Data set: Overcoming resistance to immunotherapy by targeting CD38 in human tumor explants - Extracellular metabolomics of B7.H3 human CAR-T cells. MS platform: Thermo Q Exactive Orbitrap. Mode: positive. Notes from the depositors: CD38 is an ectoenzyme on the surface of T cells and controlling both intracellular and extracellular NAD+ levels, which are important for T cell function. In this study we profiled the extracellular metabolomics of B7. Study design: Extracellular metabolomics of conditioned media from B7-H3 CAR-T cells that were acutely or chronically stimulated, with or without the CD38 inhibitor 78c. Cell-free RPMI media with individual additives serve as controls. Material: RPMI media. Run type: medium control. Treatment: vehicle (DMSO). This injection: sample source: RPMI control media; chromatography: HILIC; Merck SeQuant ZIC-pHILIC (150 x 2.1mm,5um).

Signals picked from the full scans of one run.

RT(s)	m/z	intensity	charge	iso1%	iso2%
1145	171.113	2.6e6	-	-	-
1155	343.145	2.4e6	2	28	-
1155	147.077	5.6e5	-	-	-
1155	337.172	3.9e5	-	-	-
1159	83.060	2.2e6	1	5	-
1159	88.076	1.2e6	-	-	-
1159	74.097	7.3e5	-	-	-
1166	132.066	4.3e5	-	-	-
1167	171.113	2.6e6	-	-	-
1167	126.055	4.7e5	-	-	-
1168	172.133	2.4e6	-	-	-
1168	144.066	5.5e5	-	-	-
1168	158.154	5.1e5	-	-	-
1168	168.139	4.7e5	-	-	-
1168	128.107	3.7e5	-	-	-
1178	222.109	1.7e6	1	9	-
1178	190.108	4.1e5	-	-	-
1182	83.060	7.6e5	-	-	-
1184	214.091	6.2e5	-	-	-
1185	143.040	1.6e6	-	-	-
1190	90.091	8.0e5	-	-	-
1193	171.113	2.6e6	-	-	-
1193	239.139	1.5e6	-	-	-
1193	114.092	1.5e6	1	8	-
1193	156.077	1.4e6	-	-	-
1193	104.071	1.0e6	-	-	-
1193	374.904	6.8e5	1	16	-
1193	119.040	5.3e5	-	-	-
1193	198.001	4.2e5	-	-	-
1193	351.938	4.0e5	-	-	-
1193	296.926	4.0e5	-	-	-
1193	116.071	3.7e5	-	-	-
1196	123.040	6.8e5	-	-	-
1198	194.085	5.1e5	-	-	-
1199	197.017	5.1e5	-	-	-
